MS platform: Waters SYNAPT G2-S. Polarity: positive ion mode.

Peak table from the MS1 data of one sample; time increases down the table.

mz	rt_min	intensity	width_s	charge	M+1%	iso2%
275.162	10.05	2.6e2	18	-	-	-
571.268	10.05	2.0e2	7	-	-	-
205.155	10.05	1.6e2	21	-	-	-
357.171	10.08	2.8e2	20	-	-	-
312.326	10.08	2.8e2	26	-	-	-
491.293	10.08	2.7e2	17	-	-	-
365.278	10.08	2.0e2	15	-	-	-
349.205	10.08	1.9e2	9	-	-	-
307.136	10.08	1.8e2	13	-	-	-
114.964	10.08	1.8e2	11	-	-	-
351.217	10.08	1.8e2	12	-	-	-
146.974	10.08	1.7e2	13	-	-	-
165.063	10.08	1.4e2	17	-	-	-
225.908	10.08	1.3e2	19	-	-	-
184.880	10.14	4.3e2	34	-	-	-
237.143	10.14	3.5e2	10	-	-	-
194.111	10.14	3.5e2	12	-	-	-
219.135	10.14	3.1e2	17	-	-	-
291.156	10.14	2.8e2	17	-	-	-
253.140	10.14	2.5e2	10	-	-	-
189.086	10.14	2.0e2	21	-	-	-
213.885	10.14	1.6e2	13	-	-	-
126.965	10.15	2.9e2	22	-	-	-
287.162	10.15	2.2e2	8	-	-	-
167.980	10.15	2.0e2	12	-	-	-
297.216	10.15	1.8e2	14	-	-	-
112.960	10.15	1.7e2	30	-	-	-
555.242	10.15	1.3e2	15	-	-	-
267.193	10.17	3.3e2	5	-	-	-
257.133	10.17	2.7e2	10	-	-	-
627.249	10.17	2.3e2	10	-	-	-
367.268	10.17	1.2e2	10	-	-	-
397.275	10.18	2.9e2	11	-	-	-
315.158	10.18	2.8e2	4	-	-	-
155.064	10.18	2.2e2	11	-	-	-
343.214	10.20	2.7e2	10	-	-	-
181.102	10.20	2.3e2	25	-	-	-
227.123	10.20	1.6e2	13	-	-	-
398.164	10.20	1.5e2	11	-	-	-
137.958	10.21	3.5e2	19	-	-	-
440.220	10.21	3.3e2	4	-	-	-
175.106	10.21	2.4e2	12	-	-	-
381.191	10.21	1.7e2	10	-	-	-
352.255	10.21	1.7e2	8	-	-	-
214.912	10.21	1.6e2	4	-	-	-
251.127	10.21	1.0e2	4	-	-	-
263.160	10.23	2.7e2	9	-	-	-
437.267	10.23	2.6e2	7	-	-	-
307.189	10.23	2.0e2	17	-	-	-
317.051	10.23	1.6e2	10	-	-	-
123.110	10.23	1.2e2	17	-	-	-
249.144	10.24	3.1e2	11	-	-	-
156.037	10.24	1.8e2	4	-	-	-
453.241	10.24	1.8e2	11	-	-	-
611.269	10.24	1.8e2	14	-	-	-
225.107	10.24	1.7e2	13	-	-	-
115.972	10.24	1.6e2	8	-	-	-
381.174	10.24	1.5e2	15	-	-	-
177.158	10.24	1.2e2	4	-	-	-
277.176	10.26	3.7e2	26	-	-	-
194.115	10.26	2.8e2	6	-	-	-
135.074	10.26	2.8e2	14	-	-	-
284.237	10.26	2.7e2	23	-	-	-
323.182	10.26	2.2e2	11	-	-	-
338.343	10.26	2.2e2	24	-	-	-
105.947	10.26	2.1e2	22	-	-	-
281.173	10.26	2.0e2	7	-	-	-
209.113	10.26	1.8e2	10	-	-	-
143.974	10.26	1.8e2	11	-	-	-
311.147	10.27	3.9e2	10	-	-	-
192.142	10.27	1.8e2	7	-	-	-
124.949	10.27	1.7e2	20	-	-	-
522.293	10.29	2.8e2	12	-	-	-
172.128	10.29	2.4e2	14	-	-	-
111.961	10.29	2.1e2	49	-	-	-
281.100	10.34	3.4e2	12	-	-	-
125.980	10.34	3.3e2	14	-	-	-
78.993	10.34	2.6e2	7	-	-	-
305.155	10.34	2.0e2	15	-	-	-
297.168	10.34	1.9e2	12	-	-	-
109.963	10.34	1.8e2	11	-	-	-
122.064	10.34	1.6e2	9	-	-	-
123.073	10.34	1.2e2	9	-	-	-
351.124	10.36	2.7e2	7	-	-	-
112.949	10.36	2.6e2	23	-	-	-
291.195	10.36	1.4e2	14	-	-	-
413.272	10.37	3.3e2	31	-	-	-
466.289	10.37	3.0e2	7	-	-	-
171.143	10.37	2.8e2	18	-	-	-
447.134	10.37	2.3e2	14	-	-	-
295.192	10.37	2.2e2	25	-	-	-
161.128	10.37	1.9e2	13	-	-	-
169.081	10.37	1.9e2	18	-	-	-
217.119	10.37	1.6e2	9	-	-	-
262.112	10.37	1.3e2	19	-	-	-
137.090	10.37	1.1e2	10	-	-	-
243.080	10.38	2.1e2	15	-	-	-
171.095	10.38	1.9e2	11	-	-	-
181.154	10.38	1.7e2	7	-	-	-
403.200	10.38	1.0e2	7	-	-	-
357.175	10.39	3.5e2	10	-	-	-
318.300	10.39	3.2e2	4	-	-	-
231.171	10.39	3.0e2	6	-	-	-
439.219	10.39	2.1e2	10	-	-	-
197.913	10.39	2.0e2	16	-	-	-
209.056	10.39	2.0e2	4	-	-	-
339.251	10.39	1.9e2	10	-	-	-
271.261	10.39	1.8e2	7	-	-	-
207.134	10.39	1.8e2	18	-	-	-
221.148	10.40	3.5e2	11	-	-	-
364.971	10.40	3.4e2	6	-	-	-
429.249	10.40	1.9e2	11	-	-	-
317.130	10.40	1.5e2	8	-	-	-
413.148	10.40	1.5e2	10	-	-	-
302.077	10.40	1.4e2	7	-	-	-
605.349	10.40	1.3e2	7	-	-	-
325.220	10.40	1.2e2	5	-	-	-
203.103	10.40	1.2e2	5	-	-	-
264.080	10.40	1.1e2	13	-	-	-
414.222	10.42	4.1e2	6	-	-	-
366.966	10.42	3.6e2	6	-	-	-
419.178	10.42	3.5e2	8	-	-	-
729.340	10.42	3.3e2	7	-	-	-
235.166	10.42	2.9e2	12	-	-	-
230.886	10.42	2.9e2	29	-	-	-
165.986	10.42	2.8e2	37	-	-	-
254.992	10.42	2.8e2	6	-	-	-
395.177	10.42	2.6e2	7	-	-	-
423.241	10.42	2.5e2	7	-	-	-
270.103	10.42	2.4e2	9	-	-	-
339.160	10.42	2.0e2	22	-	-	-
189.159	10.42	1.6e2	7	-	-	-
317.138	10.45	4.2e2	5	-	-	-
616.477	10.45	4.1e2	6	-	-	-
635.192	10.45	3.8e2	6	1	35	-
619.218	10.45	3.8e2	6	-	-	-
237.181	10.45	3.5e2	7	-	-	-
289.175	10.45	3.4e2	6	-	-	-
181.103	10.45	2.4e2	15	-	-	-
335.184	10.45	2.3e2	9	-	-	-
558.397	10.45	2.2e2	6	-	-	-
179.101	10.45	1.9e2	10	-	-	-
461.203	10.45	1.8e2	13	-	-	-
219.171	10.45	1.5e2	6	-	-	-
183.109	10.47	3.4e2	9	-	-	-
156.885	10.47	2.2e2	7	-	-	-
213.107	10.47	2.1e2	13	-	-	-
770.345	10.47	1.6e2	11	-	-	-
616.488	10.47	1.6e2	7	-	-	-
143.975	10.47	1.4e2	7	-	-	-
343.186	10.47	1.1e2	7	-	-	-
303.158	10.48	4.0e2	6	-	-	-
161.090	10.48	3.8e2	36	-	-	-
233.148	10.48	1.8e2	4	-	-	-
81.062	10.48	1.7e2	9	-	-	-
272.294	10.49	3.4e2	2	-	-	-
319.191	10.49	2.3e2	4	-	-	-
413.189	10.49	2.1e2	2	-	-	-
335.199	10.49	1.4e2	7	-	-	-
288.289	10.49	1.3e2	4	-	-	-
305.173	10.49	1.2e2	14	-	-	-
171.113	10.50	2.6e2	10	-	-	-
223.129	10.50	2.4e2	9	-	-	-
267.192	10.50	2.3e2	4	-	-	-
351.160	10.50	1.8e2	4	-	-	-
308.207	10.50	1.4e2	16	-	-	-
227.087	10.50	2.7e2	3	-	-	-
281.171	10.50	2.3e2	7	-	-	-
186.998	10.50	2.2e2	8	-	-	-
327.201	10.50	2.0e2	2	-	-	-
291.194	10.50	1.7e2	6	-	-	-
137.090	10.50	1.4e2	7	-	-	-
284.294	10.51	2.4e2	6	-	-	-
311.218	10.51	1.6e2	6	-	-	-
104.064	10.51	1.4e2	10	-	-	-
537.225	10.52	2.7e2	14	-	-	-
146.975	10.52	2.5e2	10	-	-	-
196.056	10.52	2.5e2	4	-	-	-
155.124	10.52	2.1e2	5	-	-	-
112.959	10.52	2.0e2	9	-	-	-
295.227	10.52	1.9e2	7	-	-	-
69.986	10.52	1.7e2	6	-	-	-
225.908	10.52	1.7e2	25	-	-	-
145.095	10.52	1.6e2	11	-	-	-
217.117	10.52	1.4e2	5	-	-	-
131.923	10.52	1.1e2	9	-	-	-
623.404	10.56	3.6e2	5	-	-	-
137.035	10.56	3.5e2	15	-	-	-
269.174	10.56	2.9e2	6	-	-	-
293.173	10.56	2.6e2	26	-	-	-
113.053	10.56	2.6e2	15	-	-	-
489.218	10.56	2.3e2	7	-	-	-
261.104	10.56	2.0e2	7	-	-	-
109.963	10.56	1.6e2	6	-	-	-
475.303	10.56	1.4e2	6	-	-	-
278.098	10.57	3.9e2	4	-	-	-
101.993	10.57	3.9e2	5	-	-	-
140.990	10.57	2.9e2	7	-	-	-
311.184	10.57	2.8e2	15	-	-	-
158.091	10.57	2.3e2	18	-	-	-
151.106	10.57	2.0e2	7	-	-	-
265.176	10.57	1.9e2	15	-	-	-
172.130	10.57	1.5e2	6	-	-	-
123.109	10.57	1.2e2	3	-	-	-
601.389	10.59	2.9e2	4	2	79	-
755.233	10.59	2.4e2	5	-	-	-
142.983	10.59	1.8e2	7	-	-	-
124.949	10.59	1.5e2	8	-	-	-
237.182	10.59	1.4e2	9	-	-	-
140.956	10.59	1.4e2	9	-	-	-
228.263	10.60	4.2e2	7	-	-	-
181.117	10.60	3.9e2	6	-	-	-
279.231	10.60	3.0e2	5	-	-	-
327.230	10.60	2.9e2	8	-	-	-
193.156	10.60	2.7e2	12	-	-	-
130.960	10.60	2.1e2	13	-	-	-
379.222	10.61	3.7e2	12	-	-	-
207.133	10.61	2.5e2	7	-	-	-
301.179	10.61	2.2e2	13	-	-	-
247.166	10.61	2.1e2	7	-	-	-
251.162	10.61	2.0e2	6	-	-	-
101.958	10.61	2.0e2	9	-	-	-
243.136	10.61	1.9e2	11	-	-	-
466.288	10.61	1.6e2	6	-	-	-
357.240	10.61	1.6e2	13	-	-	-
181.154	10.61	1.4e2	11	-	-	-
323.162	10.61	1.3e2	10	-	-	-
88.995	10.61	1.3e2	10	-	-	-
365.084	10.62	3.3e2	5	-	-	-
278.207	10.62	2.3e2	8	-	-	-
507.268	10.62	2.2e2	13	-	-	-
373.186	10.62	1.9e2	13	-	-	-
282.280	10.62	1.4e2	6	-	-	-
177.086	10.62	1.2e2	12	-	-	-
502.257	10.63	2.1e2	5	-	-	-
109.962	10.63	1.4e2	11	-	-	-
274.169	10.63	1.1e2	7	-	-	-
307.248	10.64	3.1e2	5	-	-	-
163.106	10.64	2.6e2	7	-	-	-
339.161	10.64	2.6e2	24	-	-	-
197.123	10.64	2.4e2	30	-	-	-
223.166	10.64	2.4e2	11	-	-	-
315.124	10.64	2.0e2	7	-	-	-
261.127	10.64	1.9e2	13	-	-	-
203.105	10.64	1.9e2	14	-	-	-
295.197	10.64	1.8e2	11	-	-	-
237.144	10.64	1.8e2	10	-	-	-
312.326	10.64	1.6e2	12	-	-	-
627.242	10.64	1.4e2	12	-	-	-
142.959	10.64	1.4e2	7	-	-	-
213.885	10.67	3.4e2	29	-	-	-
785.304	10.67	2.6e2	23	-	-	-
163.069	10.67	2.2e2	11	-	-	-
275.123	10.67	1.8e2	9	-	-	-
174.986	10.67	1.6e2	10	-	-	-
165.985	10.70	4.2e2	14	-	-	-
267.154	10.70	4.2e2	9	-	-	-
372.313	10.70	4.1e2	6	-	-	-
303.121	10.70	4.0e2	8	-	-	-
214.915	10.70	3.4e2	8	-	-	-
395.171	10.73	2.5e2	18	-	-	-
231.135	10.73	2.4e2	13	-	-	-
295.189	10.73	2.1e2	11	-	-	-
305.211	10.73	1.8e2	19	-	-	-
173.127	10.73	1.6e2	12	-	-	-
156.035	10.73	1.5e2	9	-	-	-
253.176	10.74	2.2e2	5	-	-	-
187.107	10.74	1.5e2	13	-	-	-
84.930	10.74	1.3e2	11	-	-	-
95.078	10.77	3.2e2	12	-	-	-
358.173	10.77	3.1e2	25	-	-	-
138.964	10.77	2.6e2	7	-	-	-
94.958	10.77	2.4e2	18	-	-	-
153.121	10.78	3.9e2	5	-	-	-
195.133	10.78	2.1e2	29	-	-	-
251.196	10.78	2.1e2	8	-	-	-
293.109	10.78	2.0e2	14	-	-	-
128.055	10.78	1.3e2	13	-	-	-
124.080	10.79	4.4e2	60	-	-	-
99.961	10.79	4.3e2	11	-	-	-
213.180	10.79	4.2e2	7	-	-	-
210.189	10.79	3.6e2	5	-	-	-
329.211	10.79	3.4e2	2	-	-	-
344.318	10.79	2.8e2	3	-	-	-
197.149	10.79	2.0e2	3	-	-	-
174.143	10.80	4.3e2	3	-	-	-
105.063	10.80	3.0e2	8	-	-	-
247.076	10.80	2.6e2	5	-	-	-
267.194	10.80	2.4e2	7	-	-	-
172.127	10.80	2.3e2	4	-	-	-
343.335	10.80	2.2e2	4	-	-	-
191.101	10.80	1.6e2	26	-	-	-
227.086	10.80	1.1e2	4	-	-	-
213.108	10.82	3.9e2	5	-	-	-
194.114	10.82	3.7e2	29	-	-	-
207.170	10.82	3.4e2	4	-	-	-
117.953	10.82	3.2e2	9	-	-	-
355.210	10.82	3.0e2	13	-	-	-
303.193	10.82	2.7e2	7	-	-	-
235.130	10.82	2.4e2	5	-	-	-
284.234	10.82	2.3e2	16	-	-	-
674.529	10.82	1.9e2	6	-	-	-
195.170	10.82	1.5e2	5	-	-	-
399.156	10.83	3.9e2	5	-	-	-
233.072	10.83	3.6e2	6	-	-	-
179.058	10.83	2.0e2	5	-	-	-
163.142	10.83	1.7e2	17	-	-	-
148.080	10.83	1.7e2	8	-	-	-
451.175	10.83	1.4e2	8	-	-	-
209.114	10.83	1.3e2	8	-	-	-
173.075	10.84	4.2e2	14	-	-	-
256.083	10.84	4.1e2	5	-	-	-
257.098	10.84	2.8e2	11	-	-	-
170.090	10.84	2.4e2	27	-	-	-
285.100	10.84	2.3e2	7	-	-	-
279.192	10.84	2.3e2	14	-	-	-
127.972	10.84	2.1e2	5	-	-	-
309.204	10.84	2.1e2	19	-	-	-
179.101	10.84	2.1e2	10	-	-	-
177.108	10.84	2.0e2	10	-	-	-
125.090	10.84	1.6e2	14	-	-	-
282.278	10.84	1.6e2	7	-	-	-
257.149	10.84	1.6e2	6	-	-	-
193.155	10.84	1.5e2	9	-	-	-
349.201	10.84	1.5e2	7	-	-	-
183.108	10.86	3.2e2	52	-	-	-
489.218	10.86	2.7e2	8	-	-	-
275.160	10.86	2.4e2	7	-	-	-
311.188	10.86	2.3e2	4	-	-	-
156.884	10.86	1.9e2	18	-	-	-
197.124	10.86	1.9e2	9	-	-	-
199.176	10.86	1.7e2	8	-	-	-
823.348	10.86	1.3e2	12	-	-	-
87.997	10.88	4.2e2	8	-	-	-
133.079	10.88	2.5e2	9	-	-	-
263.219	10.88	2.3e2	6	-	-	-
491.295	10.88	1.7e2	7	-	-	-
261.128	10.88	1.6e2	7	-	-	-
392.160	10.88	1.3e2	7	-	-	-
249.183	10.89	4.4e2	8	-	-	-
198.182	10.89	4.1e2	10	-	-	-
149.126	10.89	3.4e2	17	-	-	-
107.079	10.89	3.4e2	31	-	-	-
350.253	10.89	3.3e2	11	-	-	-
151.091	10.89	3.1e2	7	-	-	-
265.174	10.89	2.9e2	7	-	-	-
398.169	10.89	2.1e2	28	-	-	-
294.210	10.89	2.1e2	20	-	-	-
163.092	10.89	2.0e2	23	-	-	-
839.331	10.89	1.7e2	5	-	-	-
233.076	10.91	4.2e2	11	-	-	-
288.253	10.91	3.9e2	4	-	-	-
163.033	10.91	3.4e2	15	-	-	-
281.208	10.91	2.4e2	6	-	-	-
325.324	10.91	2.3e2	4	-	-	-
310.188	10.91	2.3e2	6	-	-	-
395.175	10.91	1.9e2	15	-	-	-
125.958	10.91	1.8e2	8	-	-	-
388.346	10.91	1.8e2	8	-	-	-
271.150	10.91	1.8e2	15	-	-	-
171.143	10.93	4.1e2	29	-	-	-
681.252	10.93	3.7e2	4	-	-	-
309.150	10.93	2.7e2	20	-	-	-
143.975	10.93	2.5e2	59	-	-	-
161.127	10.93	2.2e2	6	-	-	-
245.149	10.93	1.9e2	14	-	-	-
181.102	10.93	1.9e2	13	-	-	-
323.161	10.93	1.7e2	6	-	-	-
97.058	10.93	1.7e2	5	-	-	-
125.101	10.93	1.3e2	5	-	-	-
163.143	10.94	2.7e2	6	-	-	-
291.193	10.94	2.4e2	17	-	-	-
827.316	10.94	2.2e2	5	-	-	-
327.199	10.94	2.1e2	18	-	-	-
167.137	10.94	1.9e2	9	-	-	-
114.959	10.94	1.7e2	14	-	-	-
665.278	10.94	1.4e2	7	-	-	-
269.174	10.94	1.3e2	11	-	-	-
291.136	10.95	3.5e2	7	-	-	-
311.183	10.95	3.4e2	6	-	-	-
121.095	10.95	3.0e2	35	-	-	-
250.178	10.95	2.9e2	13	-	-	-
297.240	10.95	2.3e2	6	-	-	-
225.087	10.95	2.1e2	14	-	-	-
508.236	10.95	1.8e2	6	-	-	-
163.106	10.95	1.6e2	16	-	-	-
441.304	10.95	1.5e2	10	-	-	-
207.134	10.95	1.5e2	14	-	-	-
338.343	10.99	3.6e2	21	-	-	-
236.164	10.99	3.6e2	10	-	-	-
175.143	10.99	3.4e2	5	-	-	-
341.194	10.99	3.1e2	11	-	-	-
525.248	10.99	2.8e2	10	-	-	-
225.907	10.99	1.8e2	10	-	-	-
172.127	10.99	1.6e2	18	-	-	-
187.143	10.99	1.5e2	11	-	-	-
261.132	11.01	2.5e2	10	-	-	-
117.063	11.01	2.3e2	48	-	-	-
232.888	11.01	1.6e2	14	-	-	-
576.318	11.04	4.1e2	4	-	-	-
